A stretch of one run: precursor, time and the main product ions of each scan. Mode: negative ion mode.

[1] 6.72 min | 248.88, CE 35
• 124.41,"138"
• 132.32,"258"
• 160.42,"172"
• 164.94,"34"
• 184.20,"516"
• 188.16,"413"
• 191.50,"189"
• 204.48,"413"
• 208.45,"706"
• 220.27,"258"
• 228.42,"999"

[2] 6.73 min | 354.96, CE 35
• 180.45,"148"
• 204.35,"120"
• 204.87,"160"
• 210.26,"289"
• 230.35,"480"
• 242.24,"108"
• 248.39,"123"
• 250.32,"138"
• 266.38,"185"
• 270.36,"240"
• 310.56,"160"
• 314.38,"898"
• 326.55,"117"
• 334.35,"999"

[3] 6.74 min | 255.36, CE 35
• 146.33,"163"
• 150.44,"154"
• 152.31,"289"
• 170.35,"999"
• 174.36,"104"
• 192.45,"231"
• 194.28,"334"
• 206.34,"140"
• 210.54,"167"
• 214.28,"212"
• 226.50,"145"
• 234.54,"375"
• 236.57,"154"
• 255.38,"199"

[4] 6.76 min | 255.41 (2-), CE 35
• 142.79,"458"
• 146.86,"250"
• 166.34,"479"
• 170.44,"874"
• 171.33,"562"
• 180.42,"250"
• 186.96,"625"
• 190.25,"396"
• 210.69,"853"
• 214.37,"562"
• 234.12,"874"
• 235.62,"271"
• 237.10,"500"
• 255.29,"999"

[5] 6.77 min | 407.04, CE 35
• 282.41,"288"
• 292.26,"244"
• 298.43,"188"
• 302.60,"236"
• 306.45,"208"
• 310.35,"268"
• 318.49,"208"
• 322.46,"200"
• 326.40,"404"
• 346.38,"595"
• 360.61,"284"
• 366.49,"999"
• 378.44,"328"
• 386.40,"903"

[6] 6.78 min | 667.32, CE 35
• 254.60,"999"
• 255.57,"53"
• 322.44,"15"
• 394.73,"15"
• 428.81,"20"
• 462.48,"37"
• 466.80,"23"
• 587.13,"12"
• 606.82,"15"
• 646.58,"12"
• 667.23,"361"

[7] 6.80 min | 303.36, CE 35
• 140.94,"12"
• 154.29,"527"
• 154.83,"42"
• 196.36,"999"
• 198.91,"36"
• 224.13,"18"
• 238.49,"169"
• 303.75,"902"

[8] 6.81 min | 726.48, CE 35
• 280.70,"365"
• 302.62,"591"
• 312.40,"398"
• 364.58,"419"
• 408.45,"687"
• 416.04,"387"
• 472.43,"387"
• 476.75,"430"
• 562.54,"408"
• 582.65,"677"
• 646.56,"408"
• 706.66,"687"
• 726.11,"784"
• 726.62,"999"

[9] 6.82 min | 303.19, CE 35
• 154.18,"327"
• 154.63,"179"
• 196.34,"999"
• 196.96,"189"
• 238.45,"311"
• 256.44,"218"
• 282.28,"42"
• 301.68,"16"

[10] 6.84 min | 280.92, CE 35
• 112.43,"156"
• 132.33,"149"
• 176.45,"156"
• 178.52,"194"
• 192.50,"227"
• 196.50,"363"
• 200.64,"201"
• 212.42,"149"
• 216.42,"337"
• 220.39,"946"
• 234.26,"622"
• 236.32,"220"
• 240.42,"907"
• 260.39,"999"

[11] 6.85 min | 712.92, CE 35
• 302.68,"476"
• 303.68,"612"
• 304.44,"367"
• 370.23,"313"
• 388.68,"503"
• 432.46,"272"
• 506.59,"299"
• 508.51,"564"
• 526.50,"320"
• 572.44,"387"
• 612.58,"272"
• 672.68,"394"
• 692.63,"517"
• 712.67,"999"

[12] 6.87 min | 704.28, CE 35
• 344.64,"444"
• 346.30,"426"
• 354.62,"481"
• 362.74,"500"
• 366.48,"518"
• 408.24,"684"
• 489.43,"481"
• 537.31,"444"
• 581.31,"500"
• 622.30,"537"
• 683.70,"537"
• 684.64,"647"
• 685.92,"999"
• 704.42,"684"

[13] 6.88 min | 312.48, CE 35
• 138.33,"68"
• 188.13,"41"
• 204.20,"36"
• 208.47,"85"
• 223.92,"43"
• 226.38,"28"
• 228.37,"79"
• 244.25,"52"
• 252.42,"63"
• 272.34,"163"
• 276.33,"44"
• 292.36,"153"
• 294.36,"41"
• 312.47,"999"

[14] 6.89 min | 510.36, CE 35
• 232.62,"433"
• 289.61,"300"
• 334.32,"300"
• 338.46,"266"
• 341.35,"449"
• 346.21,"999"
• 389.62,"466"
• 390.63,"965"
• 403.69,"283"
• 430.34,"816"
• 452.43,"366"
• 470.51,"549"
• 490.47,"500"
• 510.55,"316"

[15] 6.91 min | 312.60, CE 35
• 188.39,"92"
• 196.84,"30"
• 206.30,"30"
• 208.33,"63"
• 224.47,"30"
• 228.41,"51"
• 232.30,"54"
• 248.39,"69"
• 252.34,"59"
• 272.36,"149"
• 278.57,"311"
• 292.38,"90"
• 294.30,"36"
• 312.51,"999"

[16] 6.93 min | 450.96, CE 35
• 182.40,"343"
• 298.48,"331"
• 306.47,"986"
• 312.71,"268"
• 326.40,"718"
• 330.45,"306"
• 342.45,"287"
• 346.44,"793"
• 350.40,"506"
• 386.47,"393"
• 390.56,"624"
• 404.74,"999"
• 410.38,"655"
• 430.41,"562"

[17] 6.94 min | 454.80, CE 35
• 290.40,"158"
• 302.54,"163"
• 304.30,"154"
• 310.45,"533"
• 328.54,"102"
• 330.38,"296"
• 354.49,"226"
• 366.38,"135"
• 374.47,"154"
• 394.42,"205"
• 414.45,"254"
• 434.45,"489"
• 436.48,"170"
• 454.47,"999"

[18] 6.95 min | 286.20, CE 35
• 112.26,"999"
• 153.22,"49"
• 171.55,"29"
• 197.26,"41"
• 217.41,"23"
• 221.52,"17"
• 225.31,"17"
• 232.15,"125"
• 239.31,"20"
• 242.02,"46"
• 243.15,"26"
• 245.17,"20"
• 245.71,"20"
• 265.61,"20"

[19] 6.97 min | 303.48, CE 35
• 154.30,"191"
• 155.10,"6"
• 194.16,"38"
• 196.45,"506"
• 197.35,"146"
• 238.26,"13"
• 256.32,"95"
• 258.72,"57"
• 303.61,"999"

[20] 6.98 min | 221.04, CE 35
• 128.43,"45"
• 136.27,"71"
• 137.89,"37"
• 154.44,"275"
• 156.27,"999"
• 160.15,"170"
• 172.31,"81"
• 174.38,"690"
• 176.50,"265"
• 180.29,"165"
• 192.40,"81"
• 200.28,"139"
• 202.59,"118"
• 221.35,"94"

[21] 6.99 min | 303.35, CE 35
• 154.42,"562"
• 196.38,"999"
• 197.01,"163"
• 238.40,"292"
• 257.23,"56"

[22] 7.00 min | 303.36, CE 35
• 154.26,"430"
• 192.80,"55"
• 196.40,"999"
• 214.20,"13"
• 214.80,"13"
• 238.33,"195"

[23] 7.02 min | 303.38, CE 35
• 154.31,"301"
• 155.15,"33"
• 196.35,"999"
• 238.26,"114"
• 238.91,"81"
• 282.16,"33"

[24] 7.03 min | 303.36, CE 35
• 154.28,"460"
• 155.09,"32"
• 196.33,"999"
• 196.87,"214"
• 238.43,"385"
• 256.61,"127"

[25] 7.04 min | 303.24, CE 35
• 136.18,"20"
• 154.21,"435"
• 196.34,"999"
• 197.18,"24"
• 238.41,"130"
• 240.79,"20"
• 256.19,"136"
• 258.04,"30"

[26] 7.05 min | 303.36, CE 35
• 154.41,"999"
• 196.24,"198"
• 238.94,"74"
• 303.62,"916"

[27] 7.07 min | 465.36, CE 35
• 300.33,"857"
• 302.79,"829"
• 316.40,"632"
• 320.55,"802"
• 340.31,"374"
• 358.51,"999"
• 360.59,"469"
• 364.55,"469"
• 384.41,"340"
• 404.37,"483"
• 420.58,"272"
• 424.37,"693"
• 444.29,"394"
• 446.71,"306"

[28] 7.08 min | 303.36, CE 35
• 136.14,"41"
• 154.27,"325"
• 196.41,"926"
• 198.18,"21"
• 216.13,"62"
• 238.16,"24"
• 239.22,"80"
• 256.29,"41"
• 258.81,"35"
• 303.70,"999"

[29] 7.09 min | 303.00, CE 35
• 154.24,"478"
• 194.06,"12"
• 196.35,"999"
• 216.24,"12"
• 238.40,"219"
• 256.35,"98"
• 258.17,"12"
• 262.17,"26"

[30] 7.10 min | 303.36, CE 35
• 136.15,"74"
• 154.22,"248"
• 168.93,"23"
• 196.37,"197"
• 197.48,"112"
• 238.44,"197"
• 303.49,"999"

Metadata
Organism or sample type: Mus musculus
MS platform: ABI Sciex 5500 QTrap
Study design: Lipidomics of mouse embryonic lenses at E18.5 comparing Gpx4 knockout with wild type to test how GPX4 loss affects phospholipids and oxidized phospholipids. Four pooled lens samples per genotype were each acquired with three scan types.
Method: EMS with IDA, negative mode, C18
Genotype: Gpx4 knockout
Material: embryonic eye lens
Time: embryonic day 18.5
Run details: chromatography: Reversed phase; Thermo Accucore C18 (100 x 4.6mm, 2um)
Dataset: Deficiency in glutathione peroxidase 4 (GPX4) results in abnormal lens development and newborn cataract
